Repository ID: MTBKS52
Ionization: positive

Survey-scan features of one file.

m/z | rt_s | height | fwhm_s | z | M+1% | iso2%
594.100 | 243 | 1.2e1 | 3 | - | - | -
619.058 | 244 | 6.6e1 | 3 | - | - | -
591.592 | 244 | 4.3e1 | 4 | - | - | -
1746.319 | 244 | 3.5e1 | 3 | 1 | 151 | -
310.036 | 244 | 1.9e1 | 4 | - | - | -
603.097 | 244 | 3.5e1 | 4 | - | - | -
157.998 | 244 | 2.3e1 | 6 | - | - | -
589.104 | 244 | 1.6e1 | 4 | - | - | -
568.002 | 245 | 6.2e1 | 4 | - | - | -
1068.072 | 246 | 5.6e1 | 3 | - | - | -
342.085 | 246 | 1.3e1 | 5 | - | - | -
293.055 | 246 | 2.8e1 | 3 | - | - | -
612.154 | 246 | 2.6e1 | 4 | - | - | -
610.248 | 246 | 2.3e1 | 3 | - | - | -
322.171 | 247 | 1.8e1 | 3 | - | - | -
197.111 | 247 | 9.1e0 | 4 | - | - | -
115.964 | 247 | 8.3e0 | 3 | - | - | -
481.086 | 247 | 1.6e1 | 3 | - | - | -
451.481 | 247 | 1.3e1 | 3 | - | - | -
471.078 | 248 | 2.2e1 | 3 | - | - | -
588.115 | 249 | 3.0e1 | 4 | - | - | -
584.105 | 249 | 1.8e1 | 5 | - | - | -
110.018 | 249 | 1.0e1 | 10 | - | - | -
1129.287 | 250 | 5.9e1 | 3 | - | - | -
593.111 | 250 | 3.6e1 | 4 | - | - | -
568.320 | 250 | 3.0e1 | 4 | 2 | 85 | -
548.130 | 250 | 6.7e1 | 4 | - | - | -
1182.198 | 250 | 6.0e1 | 3 | 1 | 111 | -
619.057 | 250 | 5.0e1 | 6 | - | - | -
330.539 | 250 | 2.6e1 | 5 | - | - | -
592.605 | 250 | 2.5e1 | 3 | - | - | -
1152.235 | 250 | 2.4e1 | 4 | - | - | -
900.613 | 250 | 1.9e1 | 2 | - | - | -
141.954 | 251 | 2.7e1 | 8 | - | - | -
665.056 | 251 | 2.5e1 | 5 | - | - | -
181.043 | 252 | 5.2e1 | 3 | - | - | -
375.114 | 252 | 1.7e1 | 5 | - | - | -
171.988 | 252 | 1.1e1 | 4 | - | - | -
186.950 | 253 | 2.6e1 | 10 | - | - | -
577.138 | 253 | 2.4e1 | 3 | - | - | -
112.014 | 253 | 1.3e1 | 4 | - | - | -
115.960 | 254 | 1.0e1 | 6 | - | - | -
177.048 | 254 | 2.6e1 | 4 | - | - | -
581.152 | 254 | 1.3e1 | 3 | - | - | -
111.017 | 255 | 3.4e1 | 14 | - | - | -
362.104 | 256 | 1.2e1 | 3 | - | - | -
612.131 | 256 | 1.0e1 | 6 | - | - | -
581.139 | 257 | 1.1e1 | 4 | - | - | -
563.186 | 257 | 2.5e1 | 5 | - | - | -
633.104 | 258 | 3.8e1 | 4 | - | - | -
573.155 | 258 | 1.1e1 | 4 | - | - | -
450.215 | 258 | 1.1e1 | 3 | - | - | -
1838.346 | 258 | 1.0e1 | 2 | - | - | -
636.228 | 258 | 3.5e1 | 2 | - | - | -
159.960 | 258 | 8.8e0 | 5 | - | - | -
169.980 | 259 | 1.4e1 | 6 | - | - | -
577.135 | 260 | 2.8e1 | 4 | - | - | -
100.505 | 260 | 1.2e1 | 3 | - | - | -
114.966 | 260 | 1.1e1 | 6 | - | - | -
110.011 | 260 | 8.1e0 | 4 | - | - | -
611.145 | 260 | 3.4e1 | 6 | - | - | -
130.962 | 261 | 4.4e1 | 12 | - | - | -
115.964 | 261 | 1.3e1 | 3 | - | - | -
593.137 | 263 | 2.1e1 | 8 | - | - | -
112.960 | 263 | 1.3e1 | 5 | - | - | -
197.078 | 263 | 5.8e1 | 3 | - | - | -
105.032 | 263 | 4.6e1 | 3 | - | - | -
406.048 | 263 | 2.6e1 | 2 | - | - | -
755.155 | 264 | 3.2e1 | 4 | - | - | -
759.581 | 264 | 1.9e1 | 5 | - | - | -
320.077 | 264 | 1.4e1 | 3 | - | - | -
804.205 | 264 | 9.6e0 | 4 | - | - | -
664.073 | 265 | 3.2e1 | 6 | - | - | -
421.049 | 265 | 1.5e1 | 4 | - | - | -
1303.234 | 265 | 3.0e1 | 3 | - | - | -
681.119 | 266 | 3.4e1 | 3 | - | - | -
825.136 | 266 | 1.9e1 | 3 | - | - | -
624.880 | 266 | 1.9e1 | 4 | - | - | -
219.097 | 266 | 5.1e1 | 4 | - | - | -
785.182 | 266 | 3.7e1 | 3 | - | - | -
579.156 | 267 | 4.7e1 | 6 | - | - | -
141.957 | 268 | 2.6e1 | 3 | - | - | -
114.967 | 268 | 1.1e1 | 4 | - | - | -
611.153 | 269 | 3.5e1 | 4 | 1 | 31 | -
737.061 | 269 | 2.5e1 | 5 | - | - | -
112.953 | 269 | 1.4e1 | 3 | - | - | -
117.931 | 269 | 1.2e1 | 4 | - | - | -
100.508 | 269 | 1.1e1 | 7 | - | - | -
496.209 | 270 | 3.1e1 | 4 | - | - | -
115.963 | 270 | 1.2e1 | 8 | - | - | -
771.198 | 270 | 5.1e1 | 4 | - | - | -
155.030 | 270 | 1.8e1 | 5 | - | - | -
145.925 | 270 | 1.0e1 | 3 | - | - | -
112.014 | 271 | 1.6e1 | 4 | - | - | -
159.957 | 271 | 1.1e1 | 5 | - | - | -
655.116 | 271 | 1.9e1 | 3 | - | - | -
111.981 | 271 | 1.5e1 | 6 | - | - | -
803.212 | 271 | 1.3e1 | 3 | - | - | -
596.162 | 272 | 5.0e1 | 6 | - | - | -
716.130 | 272 | 1.6e1 | 3 | - | - | -
597.148 | 273 | 1.5e1 | 4 | - | - | -
279.168 | 273 | 6.3e1 | 4 | - | - | -
110.015 | 274 | 1.6e1 | 16 | - | - | -
497.207 | 274 | 1.0e1 | 3 | - | - | -
112.011 | 276 | 1.4e1 | 6 | - | - | -
302.198 | 276 | 2.0e1 | 4 | - | - | -
114.972 | 276 | 1.0e1 | 5 | - | - | -
158.000 | 277 | 1.9e1 | 6 | - | - | -
163.129 | 278 | 3.7e1 | 3 | - | - | -
481.212 | 278 | 1.7e1 | 2 | - | - | -
115.958 | 278 | 8.5e0 | 5 | - | - | -
340.061 | 279 | 5.2e1 | 4 | - | - | -
356.222 | 279 | 4.4e1 | 3 | - | - | -
233.079 | 279 | 2.6e1 | 4 | - | - | -
559.151 | 279 | 2.4e1 | 5 | - | - | -
137.058 | 279 | 3.7e1 | 2 | - | - | -
312.121 | 280 | 5.5e1 | 4 | - | - | -
115.968 | 280 | 1.1e1 | 4 | - | - | -
287.128 | 281 | 1.4e1 | 3 | - | - | -
111.976 | 281 | 1.2e1 | 7 | - | - | -
139.020 | 281 | 8.1e0 | 5 | - | - | -
165.050 | 282 | 2.3e1 | 3 | - | - | -
561.166 | 282 | 1.1e1 | 5 | - | - | -
186.955 | 283 | 3.1e1 | 13 | - | - | -
169.978 | 284 | 1.4e1 | 10 | - | - | -
100.508 | 284 | 9.1e0 | 5 | - | - | -
479.112 | 286 | 6.8e1 | 3 | - | - | -
113.962 | 286 | 6.3e1 | 51 | - | - | -
578.154 | 286 | 1.4e1 | 5 | - | - | -
156.963 | 288 | 1.1e1 | 6 | - | - | -
141.955 | 288 | 3.3e1 | 6 | - | - | -
577.139 | 289 | 5.0e1 | 16 | - | - | -
158.002 | 289 | 1.3e1 | 5 | - | - | -
577.150 | 289 | 5.1e1 | 5 | - | - | -
596.160 | 290 | 2.6e1 | 5 | - | - | -
681.091 | 291 | 8.1e0 | 4 | - | - | -
855.111 | 291 | 5.9e1 | 4 | - | - | -
154.989 | 291 | 1.0e1 | 4 | - | - | -
795.132 | 292 | 4.1e1 | 5 | - | - | -
678.082 | 292 | 3.0e1 | 4 | - | - | -
1624.323 | 292 | 2.9e1 | 3 | - | - | -
800.215 | 292 | 2.8e1 | 3 | - | - | -
833.199 | 292 | 2.1e1 | 4 | - | - | -
195.060 | 292 | 1.9e1 | 4 | - | - | -
799.162 | 292 | 1.9e1 | 5 | - | - | -
1566.300 | 292 | 1.7e1 | 4 | - | - | -
813.155 | 292 | 2.4e1 | 3 | - | - | -
1572.383 | 292 | 2.1e1 | 4 | - | - | -
428.057 | 292 | 1.9e1 | 2 | - | - | -
209.149 | 292 | 1.0e1 | 4 | - | - | -
777.819 | 292 | 1.0e1 | 3 | - | - | -
770.182 | 293 | 3.8e1 | 4 | - | - | -
211.136 | 293 | 1.7e1 | 4 | - | - | -
769.175 | 293 | 1.5e1 | 3 | - | - | -
565.151 | 293 | 1.5e1 | 7 | - | - | -
830.111 | 293 | 1.2e1 | 3 | - | - | -
826.107 | 293 | 4.4e1 | 4 | - | - | -
797.642 | 293 | 3.0e1 | 3 | - | - | -
211.133 | 294 | 2.0e1 | 5 | - | - | -
509.123 | 294 | 4.4e1 | 3 | - | - | -
510.112 | 295 | 1.7e1 | 3 | - | - | -
141.953 | 296 | 3.7e1 | 6 | - | - | -
225.068 | 296 | 2.9e1 | 3 | - | - | -
159.962 | 297 | 8.1e0 | 4 | - | - | -
433.071 | 297 | 2.6e1 | 3 | - | - | -
578.145 | 297 | 1.9e1 | 3 | - | - | -
111.980 | 297 | 1.9e1 | 3 | - | - | -
115.963 | 297 | 1.4e1 | 5 | - | - | -
114.967 | 297 | 1.3e1 | 8 | - | - | -
169.977 | 298 | 1.9e1 | 5 | - | - | -
273.156 | 298 | 1.9e1 | 5 | - | - | -
177.046 | 298 | 1.6e1 | 4 | - | - | -
567.153 | 298 | 4.3e1 | 4 | - | - | -
673.162 | 298 | 9.1e0 | 3 | - | - | -
595.153 | 299 | 4.8e1 | 3 | - | - | -
355.107 | 299 | 3.2e1 | 6 | - | - | -
183.193 | 299 | 1.9e1 | 3 | - | - | -
731.161 | 299 | 9.1e0 | 3 | - | - | -
186.953 | 299 | 4.4e1 | 20 | - | - | -
558.117 | 299 | 8.4e0 | 4 | - | - | -
671.177 | 300 | 6.6e1 | 6 | - | - | -
141.958 | 300 | 3.3e1 | 4 | - | - | -
594.251 | 301 | 3.9e1 | 3 | - | - | -
510.221 | 301 | 6.3e1 | 2 | - | - | -
515.181 | 301 | 5.1e1 | 3 | - | - | -
112.016 | 302 | 2.0e1 | 5 | - | - | -
209.151 | 302 | 4.7e1 | 2 | - | - | -
546.104 | 302 | 2.4e1 | 4 | - | - | -
638.176 | 302 | 2.4e1 | 4 | - | - | -
331.074 | 302 | 2.2e1 | 5 | - | - | -
141.958 | 303 | 3.3e1 | 9 | - | - | -
701.147 | 303 | 2.1e1 | 3 | - | - | -
673.191 | 303 | 1.3e1 | 4 | 1 | 46 | -
112.957 | 303 | 1.2e1 | 7 | - | - | -
596.159 | 303 | 1.7e1 | 6 | - | - | -
610.173 | 304 | 4.5e1 | 3 | - | - | -
590.187 | 304 | 1.2e1 | 2 | - | - | -
561.156 | 304 | 1.1e1 | 6 | - | - | -
347.071 | 305 | 5.7e1 | 5 | - | - | -
115.960 | 305 | 2.0e1 | 11 | - | - | -
317.024 | 307 | 6.9e1 | 5 | - | - | -
145.929 | 307 | 1.4e1 | 7 | - | - | -
595.161 | 308 | 5.7e1 | 5 | - | - | -
569.173 | 308 | 5.5e1 | 3 | - | - | -
787.197 | 309 | 3.4e1 | 5 | - | - | -
594.260 | 309 | 2.2e1 | 4 | - | - | -
156.963 | 309 | 1.2e1 | 9 | - | - | -
793.183 | 310 | 1.7e1 | 4 | - | - | -
112.955 | 310 | 1.4e1 | 3 | - | - | -
171.988 | 311 | 1.3e1 | 6 | - | - | -
639.184 | 311 | 5.3e1 | 5 | 1 | 35 | -
110.014 | 311 | 1.5e1 | 28 | - | - | -
520.181 | 312 | 1.7e1 | 3 | - | - | -
297.224 | 312 | 1.5e1 | 4 | - | - | -
169.975 | 313 | 2.0e1 | 4 | - | - | -
357.122 | 314 | 2.6e1 | 4 | - | - | -
111.975 | 314 | 1.8e1 | 5 | - | - | -
156.960 | 314 | 8.1e0 | 4 | - | - | -
123.044 | 315 | 1.8e1 | 5 | - | - | -
110.014 | 315 | 1.5e1 | 28 | - | - | -
128.949 | 317 | 5.2e1 | 75 | - | - | -
893.141 | 317 | 1.2e1 | 2 | - | - | -
592.037 | 318 | 5.9e1 | 4 | - | - | -
1040.179 | 318 | 3.9e1 | 4 | - | - | -
631.097 | 318 | 1.5e1 | 3 | - | - | -
731.236 | 318 | 1.2e1 | 5 | - | - | -
1530.266 | 318 | 3.2e1 | 4 | - | - | -
546.043 | 318 | 2.1e1 | 3 | - | - | -
787.182 | 318 | 1.2e1 | 7 | - | - | -
633.063 | 319 | 3.3e1 | 4 | - | - | -
112.958 | 319 | 1.5e1 | 4 | - | - | -
541.099 | 319 | 1.0e1 | 4 | - | - | -
112.016 | 320 | 1.4e1 | 4 | - | - | -
469.031 | 320 | 1.4e1 | 4 | - | - | -
846.183 | 321 | 2.6e1 | 3 | - | - | -
143.959 | 321 | 1.4e1 | 3 | - | - | -
182.960 | 323 | 1.1e1 | 3 | - | - | -
993.283 | 323 | 1.0e1 | 4 | - | - | -
835.241 | 324 | 3.9e1 | 4 | - | - | -
186.952 | 324 | 3.9e1 | 10 | - | - | -
110.018 | 325 | 2.5e1 | 8 | - | - | -
169.970 | 325 | 1.4e1 | 4 | - | - | -
111.016 | 326 | 5.0e1 | 33 | - | - | -
100.508 | 326 | 1.1e1 | 7 | - | - | -
186.956 | 327 | 4.4e1 | 7 | - | - | -
115.965 | 327 | 1.7e1 | 5 | - | - | -
719.195 | 328 | 6.1e1 | 4 | - | - | -
112.013 | 328 | 2.4e1 | 12 | - | - | -
149.022 | 328 | 1.9e1 | 3 | - | - | -
112.955 | 328 | 1.7e1 | 5 | - | - | -
685.149 | 328 | 1.7e1 | 3 | - | - | -
659.180 | 329 | 6.2e1 | 5 | - | - | -
115.961 | 330 | 1.7e1 | 8 | - | - | -
112.958 | 330 | 1.2e1 | 5 | - | - | -
331.074 | 331 | 5.7e1 | 2 | - | - | -
773.236 | 331 | 1.5e1 | 3 | - | - | -
771.198 | 331 | 3.1e1 | 7 | - | - | -
773.250 | 331 | 2.7e1 | 4 | - | - | -
760.200 | 332 | 4.7e1 | 2 | - | - | -
714.199 | 332 | 2.5e1 | 5 | - | - | -
790.134 | 332 | 1.9e1 | 4 | - | - | -
516.152 | 332 | 5.6e1 | 5 | - | - | -
514.133 | 332 | 2.8e1 | 2 | - | - | -
756.234 | 332 | 1.6e1 | 4 | - | - | -
823.212 | 332 | 1.1e1 | 3 | - | - | -
171.983 | 334 | 1.2e1 | 7 | - | - | -
803.221 | 334 | 1.0e1 | 7 | - | - | -
801.205 | 334 | 5.9e1 | 3 | - | - | -
606.213 | 334 | 9.1e0 | 5 | - | - | -
557.155 | 335 | 3.7e1 | 3 | - | - | -
317.243 | 335 | 3.1e1 | 3 | - | - | -
666.210 | 335 | 2.0e1 | 3 | - | - | -
742.225 | 336 | 9.1e0 | 4 | - | - | -
130.964 | 336 | 6.3e1 | 88 | - | - | -
186.956 | 338 | 4.1e1 | 5 | - | - | -
115.966 | 339 | 1.5e1 | 8 | - | - | -
743.234 | 340 | 1.3e1 | 6 | - | - | -
829.146 | 340 | 1.3e1 | 5 | - | - | -
117.961 | 340 | 8.2e0 | 4 | - | - | -
771.219 | 341 | 4.3e1 | 4 | - | - | -
568.157 | 341 | 2.5e1 | 3 | - | - | -
117.935 | 341 | 1.2e1 | 4 | - | - | -
139.017 | 341 | 8.1e0 | 4 | - | - | -
711.178 | 343 | 3.3e1 | 5 | - | - | -
997.266 | 343 | 1.0e1 | 4 | - | - | -
741.190 | 343 | 1.9e1 | 3 | - | - | -
111.978 | 344 | 2.6e1 | 8 | - | - | -
692.178 | 344 | 1.5e1 | 4 | - | - | -
771.202 | 345 | 6.2e1 | 4 | 1 | 69 | -
115.964 | 346 | 2.1e1 | 7 | - | - | -
156.964 | 346 | 1.1e1 | 6 | - | - | -
213.144 | 346 | 2.3e1 | 3 | - | - | -
158.003 | 346 | 1.7e1 | 8 | - | - | -
229.140 | 346 | 1.5e1 | 4 | - | - | -
154.986 | 346 | 1.2e1 | 4 | - | - | -
114.967 | 347 | 1.6e1 | 11 | - | - | -
186.952 | 348 | 4.3e1 | 5 | - | - | -
331.074 | 348 | 2.2e1 | 5 | - | - | -
111.516 | 350 | 8.1e0 | 13 | - | - | -
169.979 | 350 | 1.5e1 | 4 | - | - | -
141.955 | 352 | 4.5e1 | 28 | - | - | -
143.954 | 352 | 1.0e1 | 7 | - | - | -
117.933 | 352 | 1.1e1 | 12 | - | - | -
139.981 | 353 | 1.6e1 | 3 | - | - | -
113.962 | 354 | 6.3e1 | 33 | - | - | -
112.955 | 354 | 1.5e1 | 7 | - | - | -
278.976 | 354 | 1.4e1 | 4 | - | - | -
121.027 | 355 | 2.1e1 | 4 | - | - | -
111.515 | 355 | 9.1e0 | 5 | - | - | -
130.966 | 356 | 6.2e1 | 5 | - | - | -
689.186 | 356 | 1.7e1 | 5 | - | - | -
100.508 | 356 | 1.5e1 | 16 | - | - | -
157.999 | 357 | 2.3e1 | 6 | - | - | -
115.966 | 358 | 1.6e1 | 10 | - | - | -
145.924 | 358 | 2.1e1 | 5 | - | - | -
241.874 | 358 | 8.7e0 | 4 | - | - | -
186.952 | 359 | 4.7e1 | 4 | - | - | -
110.014 | 359 | 1.7e1 | 15 | - | - | -
149.952 | 359 | 9.1e0 | 5 | - | - | -
171.987 | 362 | 1.4e1 | 6 | - | - | -
130.008 | 362 | 9.1e0 | 3 | - | - | -
469.106 | 363 | 2.1e1 | 5 | - | - | -
1123.466 | 364 | 9.1e0 | 4 | - | - | -
827.255 | 365 | 1.5e1 | 4 | - | - | -
128.949 | 367 | 6.5e1 | 71 | - | - | -
113.960 | 368 | 5.3e1 | 6 | - | - | -
711.185 | 368 | 1.6e1 | 5 | - | - | -
169.972 | 368 | 1.7e1 | 8 | - | - | -
110.013 | 368 | 1.6e1 | 3 | - | - | -
154.992 | 369 | 1.3e1 | 8 | - | - | -
112.953 | 369 | 1.1e1 | 8 | - | - | -
111.515 | 369 | 9.1e0 | 9 | - | - | -
169.977 | 371 | 2.3e1 | 5 | - | - | -
186.954 | 372 | 5.5e1 | 40 | - | - | -
100.507 | 372 | 1.5e1 | 8 | - | - | -
126.958 | 372 | 1.2e1 | 8 | - | - | -
557.154 | 373 | 3.6e1 | 5 | - | - | -
149.955 | 373 | 1.1e1 | 4 | - | - | -
115.962 | 373 | 1.5e1 | 6 | - | - | -
171.995 | 373 | 1.1e1 | 3 | - | - | -
145.925 | 374 | 1.9e1 | 9 | - | - | -
113.961 | 375 | 5.6e1 | 12 | - | - | -
100.502 | 375 | 1.3e1 | 4 | - | - | -
114.966 | 375 | 1.5e1 | 14 | - | - | -
110.015 | 376 | 2.1e1 | 22 | - | - | -
711.185 | 376 | 9.1e0 | 4 | - | - | -
690.195 | 377 | 1.5e1 | 5 | - | - | -
114.968 | 378 | 1.3e1 | 5 | - | - | -
141.957 | 379 | 4.6e1 | 21 | - | - | -
161.127 | 379 | 1.2e1 | 4 | - | - | -
154.979 | 379 | 1.1e1 | 3 | - | - | -
715.303 | 379 | 9.8e0 | 5 | - | - | -
613.143 | 380 | 2.0e1 | 3 | - | - | -
482.315 | 381 | 1.4e1 | 5 | - | - | -
171.986 | 381 | 1.3e1 | 5 | - | - | -
128.946 | 382 | 5.1e1 | 5 | - | - | -
447.212 | 382 | 2.3e1 | 5 | - | - | -
810.264 | 383 | 5.4e1 | 3 | - | - | -
547.287 | 383 | 2.8e1 | 4 | - | - | -
764.219 | 384 | 3.7e1 | 5 | - | - | -
874.166 | 384 | 3.4e1 | 6 | - | - | -
779.210 | 384 | 2.8e1 | 4 | - | - | -
817.180 | 384 | 2.4e1 | 6 | - | - | -
803.213 | 384 | 4.2e1 | 5 | - | - | -
547.276 | 384 | 3.6e1 | 6 | 1 | 34 | -
778.218 | 385 | 3.2e1 | 4 | - | - | -
112.955 | 385 | 1.6e1 | 8 | - | - | -
182.979 | 385 | 9.1e0 | 5 | - | - | -
169.973 | 388 | 1.9e1 | 6 | - | - | -
117.933 | 388 | 1.4e1 | 3 | - | - | -
156.967 | 388 | 1.4e1 | 7 | - | - | -
143.952 | 391 | 1.0e1 | 4 | - | - | -
176.964 | 391 | 8.1e0 | 5 | - | - | -
111.978 | 391 | 2.1e1 | 4 | - | - | -
597.278 | 391 | 1.0e1 | 4 | - | - | -
100.506 | 394 | 1.7e1 | 22 | - | - | -
111.514 | 394 | 8.1e0 | 10 | - | - | -
139.983 | 394 | 1.3e1 | 13 | - | - | -
110.013 | 396 | 1.9e1 | 5 | - | - | -
769.352 | 397 | 1.2e1 | 4 | - | - | -
549.294 | 397 | 3.2e1 | 6 | - | - | -
111.982 | 397 | 2.3e1 | 5 | - | - | -
141.959 | 398 | 3.5e1 | 4 | - | - | -
114.968 | 398 | 1.6e1 | 7 | - | - | -
169.972 | 399 | 1.8e1 | 4 | - | - | -
158.000 | 399 | 1.9e1 | 8 | - | - | -
112.957 | 403 | 2.2e1 | 9 | - | - | -
241.888 | 403 | 1.7e1 | 5 | - | - | -
117.931 | 403 | 8.1e0 | 4 | - | - | -
145.921 | 404 | 1.4e1 | 4 | - | - | -
156.961 | 404 | 1.1e1 | 5 | - | - | -
130.006 | 404 | 9.1e0 | 6 | - | - | -
184.974 | 404 | 8.1e0 | 4 | - | - | -
112.016 | 405 | 2.6e1 | 5 | - | - | -
102.025 | 405 | 9.1e0 | 3 | - | - | -
169.977 | 406 | 2.2e1 | 4 | - | - | -
285.168 | 407 | 1.6e1 | 5 | - | - | -
139.991 | 407 | 1.3e1 | 4 | - | - | -
142.962 | 407 | 1.2e1 | 4 | - | - | -
115.964 | 408 | 2.3e1 | 11 | - | - | -
